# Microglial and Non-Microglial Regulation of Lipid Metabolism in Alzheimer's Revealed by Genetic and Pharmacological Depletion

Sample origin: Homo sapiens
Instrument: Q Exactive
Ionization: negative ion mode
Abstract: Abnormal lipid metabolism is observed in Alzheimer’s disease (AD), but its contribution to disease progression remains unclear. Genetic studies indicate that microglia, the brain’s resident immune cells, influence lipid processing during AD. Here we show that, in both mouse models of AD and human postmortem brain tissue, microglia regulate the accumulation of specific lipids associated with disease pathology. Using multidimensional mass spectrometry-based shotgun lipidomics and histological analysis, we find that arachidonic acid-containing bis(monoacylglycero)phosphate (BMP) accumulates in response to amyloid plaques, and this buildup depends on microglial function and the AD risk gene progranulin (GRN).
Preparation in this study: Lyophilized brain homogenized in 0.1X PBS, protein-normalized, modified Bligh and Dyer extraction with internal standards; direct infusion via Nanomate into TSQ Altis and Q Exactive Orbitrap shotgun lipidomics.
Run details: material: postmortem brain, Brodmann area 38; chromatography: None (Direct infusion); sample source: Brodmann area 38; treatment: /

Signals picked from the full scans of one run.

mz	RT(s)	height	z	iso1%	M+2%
736.434	129	8.6e4	-	-	-
741.009	129	8.4e4	-	-	-
659.941	129	8.3e4	-	-	-
780.523	131	1.0e5	-	-	-
834.555	132	2.9e5	-	-	-
842.496	132	8.6e4	-	-	-
885.495	132	8.2e4	-	-	-
740.507	133	1.5e5	-	-	-
678.458	133	1.3e5	-	-	-
858.464	133	8.8e4	-	-	-
790.530	134	2.3e6	1	53	-
766.532	134	1.8e6	-	-	-
750.537	134	1.4e6	-	-	-
774.537	134	1.3e6	-	-	-
778.568	134	7.3e5	1	48	-
794.563	134	6.9e5	1	45	-
748.517	134	6.0e5	1	54	-
762.500	134	4.9e5	1	66	-
746.506	134	4.0e5	-	-	-
776.554	134	3.6e5	1	44	-
764.517	134	3.6e5	-	-	-
753.988	134	3.5e5	-	-	-
573.307	134	3.5e5	1	28	-
688.476	134	3.0e5	-	-	-
722.507	134	2.3e5	1	40	-
772.521	134	2.2e5	-	-	-
726.537	134	2.1e5	-	-	-
716.517	134	2.0e5	-	-	-
742.532	134	2.0e5	1	43	-
744.548	134	2.0e5	1	42	-
730.496	134	1.7e5	1	58	-
768.539	134	1.7e5	-	-	-
810.558	134	1.7e5	-	-	-
797.543	134	1.4e5	-	-	-
634.366	134	1.4e5	-	-	-
700.521	134	1.3e5	-	-	-
782.528	134	1.3e5	-	-	-
752.543	134	1.0e5	-	-	-
771.387	134	9.3e4	-	-	-
741.377	134	8.0e4	-	-	-
931.492	134	1.5e5	-	-	-
870.542	134	9.2e4	-	-	-
617.867	134	9.1e4	-	-	-
854.511	134	8.2e4	-	-	-
556.312	136	1.1e5	-	-	-
892.923	136	1.0e5	-	-	-
822.572	136	9.1e4	-	-	-
792.547	138	2.4e5	-	-	-
835.558	138	1.7e5	-	-	-
822.556	138	1.4e5	-	-	-
780.524	138	9.2e4	-	-	-
596.351	138	8.2e4	-	-	-
564.530	139	7.3e5	-	-	-
821.527	139	2.0e5	-	-	-
715.468	139	1.8e5	-	-	-
563.518	139	1.8e5	-	-	-
800.537	139	1.8e5	-	-	-
912.561	139	1.3e5	-	-	-
617.366	139	1.3e5	-	-	-
678.459	139	1.3e5	-	-	-
564.274	139	1.2e5	-	-	-
678.398	139	1.2e5	-	-	-
886.600	139	1.2e5	-	-	-
803.556	139	1.2e5	-	-	-
581.366	139	1.0e5	1	58	-
807.567	139	9.0e4	-	-	-
566.518	139	9.0e4	-	-	-
817.529	139	8.1e4	-	-	-
786.558	139	7.9e4	-	-	-
792.510	143	1.1e5	-	-	-
921.645	143	8.5e4	-	-	-
841.568	143	8.4e4	-	-	-
603.507	146	1.9e5	-	-	-
734.465	146	1.9e5	-	-	-
862.610	146	1.2e5	-	-	-
900.514	146	1.0e5	-	-	-
781.514	146	9.1e4	-	-	-
932.469	146	8.8e4	-	-	-
591.224	146	8.2e4	-	-	-
792.546	147	1.9e5	-	-	-
776.502	147	1.4e5	-	-	-
834.488	147	1.2e5	-	-	-
698.464	149	8.6e4	-	-	-
886.599	149	1.1e5	-	-	-
678.459	150	1.3e5	-	-	-
792.546	151	1.4e5	-	-	-
841.570	151	1.1e5	-	-	-
776.518	151	9.7e4	-	-	-
973.829	151	9.7e4	-	-	-
626.522	151	9.1e4	-	-	-
792.546	155	1.9e5	-	-	-
629.541	155	1.2e5	-	-	-
774.522	155	1.1e5	-	-	-
585.483	155	1.0e5	-	-	-
603.317	155	8.0e4	-	-	-
834.555	155	2.4e5	-	-	-
711.974	155	2.1e5	-	-	-
880.488	155	1.7e5	-	-	-
760.981	155	1.7e5	-	-	-
595.381	155	1.5e5	-	-	-
559.468	155	1.5e5	-	-	-
550.515	155	1.3e5	-	-	-
738.953	155	1.2e5	-	-	-
886.600	155	1.2e5	-	-	-
843.510	155	1.1e5	-	-	-
700.479	155	1.1e5	-	-	-
652.850	155	1.1e5	-	-	-
981.510	155	1.1e5	-	-	-
834.488	155	1.0e5	-	-	-
963.481	155	9.5e4	-	-	-
809.567	155	9.4e4	-	-	-
950.523	155	9.2e4	-	-	-
842.497	155	9.1e4	-	-	-
581.868	155	9.1e4	-	-	-
574.309	155	8.9e4	-	-	-
670.953	156	1.5e5	-	-	-
592.860	156	1.1e5	-	-	-
618.875	156	8.6e4	-	-	-
958.761	156	9.9e4	-	-	-
792.547	157	2.0e5	-	-	-
776.553	159	2.2e5	-	-	-
786.844	160	7.7e6	1	14	-
886.836	160	7.4e6	1	15	-
852.835	160	4.4e6	1	13	2
686.851	160	3.8e6	1	13	-
818.834	160	3.0e5	-	-	-
560.956	160	2.1e5	-	-	-
936.930	160	1.5e5	-	-	-
870.938	160	1.4e5	-	-	-
586.859	160	1.4e5	-	-	-
676.943	160	1.1e5	-	-	-
692.937	160	9.5e4	-	-	-
858.768	160	8.4e4	-	-	-
986.829	160	6.6e6	1	18	-
952.828	160	5.9e6	1	16	3
752.842	160	2.1e6	1	11	-
918.826	160	1.0e6	1	15	-
660.948	160	2.4e5	-	-	-
592.943	160	1.9e5	-	-	-
610.952	160	1.6e5	-	-	-
668.957	160	1.6e5	-	-	-
984.817	160	1.3e5	-	-	-
702.959	160	1.3e5	-	-	-
710.945	160	1.3e5	-	-	-
776.936	160	1.1e5	-	-	-
624.948	160	1.0e5	-	-	-
781.528	160	9.2e4	-	-	-
810.938	160	8.4e4	-	-	-
682.440	160	8.1e4	-	-	-
676.863	160	8.1e4	-	-	-
678.460	161	1.1e5	-	-	-
886.600	163	1.2e5	-	-	-
727.540	163	7.9e4	-	-	-
768.950	164	1.5e5	-	-	-
834.555	164	2.4e5	-	-	-
576.949	164	1.3e5	-	-	-
580.958	164	1.2e5	-	-	-
590.946	164	1.1e5	-	-	-
720.853	165	2.5e6	1	13	-
620.860	165	4.8e5	-	-	-
722.464	165	1.7e5	-	-	-
988.835	165	1.3e5	-	-	-
626.946	165	1.2e5	-	-	-
836.936	165	1.2e5	-	-	-
788.850	165	1.1e5	-	-	-
820.846	165	1.2e6	1	18	-
760.941	165	2.1e5	-	-	-
901.537	165	1.0e5	-	-	-
690.939	165	9.9e4	-	-	-
802.951	165	9.6e4	-	-	-
780.524	165	9.5e4	-	-	-
822.572	165	8.7e4	-	-	-
770.945	166	1.7e5	-	-	-
726.940	166	1.6e5	-	-	-
868.943	166	1.3e5	-	-	-
970.931	166	1.3e5	-	-	-
888.842	166	1.1e5	-	-	-
659.941	166	9.1e4	-	-	-
686.470	167	3.7e6	1	43	-
790.530	167	2.8e6	-	-	-
766.532	167	2.1e6	1	48	11
774.537	167	1.6e6	1	62	25
794.563	167	8.4e5	1	52	-
751.540	167	8.3e5	-	-	-
778.568	167	8.0e5	1	64	11
762.500	167	6.2e5	1	52	-
746.507	167	4.4e5	-	-	-
753.487	167	4.0e5	2	88	-
749.526	167	3.5e5	-	-	-
792.546	167	2.9e5	1	79	-
792.545	167	2.6e5	-	-	-
744.548	167	2.5e5	1	50	-
772.521	167	2.5e5	-	-	-
742.532	167	2.4e5	-	-	-
716.518	167	2.1e5	-	-	-
797.544	167	2.1e5	-	-	-
746.481	167	1.9e5	-	-	-
726.538	167	1.8e5	-	-	-
730.496	167	1.8e5	1	47	-
629.369	167	1.8e5	-	-	-
857.461	167	1.7e5	1	37	-
810.558	167	1.6e5	1	51	-
765.520	167	1.6e5	-	-	-
827.450	167	1.6e5	-	-	-
751.521	167	1.3e5	-	-	-
700.478	167	1.0e5	-	-	-
603.317	167	1.0e5	-	-	-
699.490	167	9.2e4	-	-	-
854.511	167	8.3e4	-	-	-
634.366	167	1.1e5	-	-	-
594.957	167	9.7e4	-	-	-
674.398	167	8.7e4	-	-	-
752.543	169	1.1e5	-	-	-
769.527	170	1.3e5	-	-	-
871.527	170	1.2e5	-	-	-
841.570	170	9.1e4	-	-	-
822.572	170	7.9e4	-	-	-
798.530	171	2.2e5	-	-	-
850.550	171	2.0e5	-	-	-
583.452	171	1.6e5	-	-	-
835.558	171	1.6e5	-	-	-
674.361	171	1.6e5	-	-	-
588.488	171	9.2e4	-	-	-
617.867	171	9.1e4	-	-	-
904.645	171	8.4e4	-	-	-
842.496	171	8.4e4	-	-	-
867.587	171	8.4e4	-	-	-
817.529	171	7.9e4	-	-	-
817.496	172	1.6e5	1	31	-
868.515	172	1.0e5	-	-	-
698.464	172	8.9e4	-	-	-
581.366	173	1.0e5	-	-	-
934.934	173	8.8e4	-	-	-
948.833	173	8.1e4	-	-	-
851.556	174	1.1e5	-	-	-
580.358	174	1.0e5	2	57	-
792.546	174	2.1e5	-	-	-
826.546	174	1.1e5	-	-	-
802.509	174	9.0e4	-	-	-
893.613	174	8.4e4	-	-	-
698.965	177	8.2e4	-	-	-
834.488	177	1.1e5	-	-	-
795.529	177	1.1e5	-	-	-
780.524	177	1.0e5	-	-	-
918.626	178	1.4e5	-	-	-
782.527	178	1.3e5	-	-	-
752.553	178	1.3e5	-	-	-
887.471	178	8.5e4	-	-	-
801.540	178	8.1e4	-	-	-
834.555	179	2.7e5	1	20	-
776.552	181	2.1e5	-	-	-
900.615	181	8.1e4	-	-	-
886.600	183	1.3e5	-	-	-
625.938	183	1.2e5	-	-	-
841.571	183	9.6e4	-	-	-
835.483	183	9.5e4	-	-	-
678.459	186	1.1e5	-	-	-
868.525	186	7.9e4	-	-	-
735.974	188	4.2e5	-	-	-
834.480	188	2.2e5	-	-	-
780.524	188	1.2e5	-	-	-
617.366	188	1.1e5	-	-	-
674.398	188	1.0e5	-	-	-
750.476	188	1.0e5	-	-	-
851.556	188	9.7e4	-	-	-
842.496	188	9.3e4	-	-	-
618.875	188	9.1e4	-	-	-
994.469	188	8.2e4	-	-	-
792.547	189	2.5e5	-	-	-
917.531	189	1.9e5	-	-	-
760.481	189	1.7e5	-	-	-
678.398	189	1.4e5	-	-	-
890.631	189	1.4e5	-	-	-
775.928	189	1.2e5	-	-	-
595.883	189	1.0e5	-	-	-
570.336	189	9.8e4	-	-	-
616.357	189	9.7e4	-	-	-
620.915	189	1.4e5	-	-	-
594.876	189	1.2e5	-	-	-
673.388	189	9.2e4	-	-	-
811.561	190	9.5e4	-	-	-
605.366	192	2.1e5	-	-	-
879.493	192	7.9e4	-	-	-
678.458	194	1.1e5	-	-	-
776.516	194	8.5e4	-	-	-
552.268	196	7.9e4	-	-	-
795.544	197	3.4e5	-	-	-
776.553	197	2.4e5	-	-	-
609.944	197	2.2e5	-	-	-
607.381	197	1.3e5	-	-	-
601.492	197	1.3e5	-	-	-
675.935	197	1.1e5	-	-	-
718.460	197	8.2e4	-	-	-
764.004	197	8.0e4	-	-	-
678.459	198	1.2e5	-	-	-
885.587	198	8.3e4	-	-	-
834.555	199	3.0e5	-	-	-
749.473	199	2.8e5	-	-	-
792.546	199	2.2e5	-	-	-
866.583	199	1.8e5	-	-	-
975.773	199	1.6e5	1	74	-
778.532	199	1.5e5	-	-	-
878.489	199	1.4e5	-	-	-
886.600	199	1.4e5	1	61	-
917.650	199	1.3e5	-	-	-
979.556	199	1.2e5	-	-	-
806.564	199	1.2e5	-	-	-
810.558	199	1.2e5	1	70	-
673.475	199	1.1e5	-	-	-
723.490	199	1.1e5	-	-	-
618.875	199	1.0e5	-	-	-
698.965	199	9.7e4	-	-	-
741.377	199	9.4e4	-	-	-
885.496	199	8.9e4	-	-	-
781.528	199	8.2e4	-	-	-
852.530	199	7.8e4	-	-	-
835.581	199	2.4e5	-	-	-
642.940	199	1.9e5	-	-	-
565.515	199	1.4e5	-	-	-
699.490	199	9.8e4	-	-	-
849.505	199	8.4e4	-	-	-
865.570	199	8.0e4	-	-	-
825.925	200	1.1e5	-	-	-
875.921	200	1.0e5	-	-	-
714.392	200	9.0e4	-	-	-
709.937	200	1.2e5	1	53	-
714.492	201	1.9e5	-	-	-
734.966	201	1.8e5	-	-	-
593.366	201	1.7e5	-	-	-
678.458	201	1.1e5	-	-	-
984.817	201	8.5e4	-	-	-
900.516	201	8.4e4	-	-	-
683.588	203	9.8e4	-	-	-
868.515	203	9.8e4	-	-	-
744.511	203	8.0e4	-	-	-
915.489	203	1.6e5	-	-	-
780.524	203	8.4e4	-	-	-
792.546	206	1.9e5	-	-	-
762.996	206	1.9e5	-	-	-
692.936	206	1.6e5	-	-	-
678.458	206	1.2e5	-	-	-
752.543	206	8.8e4	-	-	-
576.949	206	1.3e5	-	-	-
698.464	206	8.9e4	-	-	-
858.464	207	8.4e4	-	-	-
892.922	209	1.7e5	-	-	-
785.510	209	7.9e4	-	-	-
792.546	210	2.3e5	-	-	-
725.932	210	1.3e5	-	-	-
592.860	210	1.2e5	-	-	-
834.488	210	1.1e5	-	-	-
626.522	210	1.0e5	-	-	-
750.476	210	9.1e4	-	-	-
841.570	210	8.7e4	-	-	-
620.351	210	8.2e4	-	-	-
867.587	210	7.9e4	-	-	-
659.941	211	1.5e5	-	-	-
774.523	211	1.0e5	-	-	-
759.933	211	1.2e5	-	-	-
842.926	212	1.2e5	-	-	-
851.556	212	1.0e5	-	-	-
675.935	212	9.3e4	-	-	-
698.464	212	8.0e4	-	-	-
890.631	212	1.7e5	-	-	-
595.381	214	1.5e5	-	-	-
792.546	214	1.9e5	-	-	-
722.966	214	1.5e5	-	-	-
605.868	214	1.4e5	-	-	-
678.459	214	1.2e5	-	-	-
868.516	214	1.0e5	-	-	-
558.950	214	9.4e4	-	-	-
948.833	214	9.1e4	-	-	-
711.431	215	2.5e5	-	-	-
778.532	215	1.6e5	-	-	-
678.398	215	1.3e5	-	-	-
699.974	215	1.0e5	-	-	-
920.642	215	1.0e5	-	-	-
630.535	215	9.8e4	-	-	-
617.867	215	9.7e4	-	-	-
925.918	215	9.2e4	-	-	-
766.509	215	9.0e4	-	-	-
887.603	215	1.1e5	-	-	-
676.943	215	9.3e4	-	-	-
590.946	216	8.9e4	-	-	-
744.511	216	8.2e4	-	-	-
792.545	216	1.8e5	-	-	-
618.875	217	7.9e4	-	-	-
678.458	218	1.1e5	-	-	-
876.929	219	8.1e4	-	-	-
792.545	220	1.7e5	-	-	-
700.411	220	1.7e5	-	-	-
565.434	220	1.6e5	-	-	-
938.825	220	1.2e5	-	-	-
808.564	220	1.2e5	-	-	-
774.522	221	1.1e5	-	-	-
761.486	222	2.7e5	-	-	-
592.943	222	2.6e5	-	-	-
559.948	222	2.5e5	-	-	-
921.842	222	1.9e5	-	-	-
890.631	222	1.8e5	-	-	-
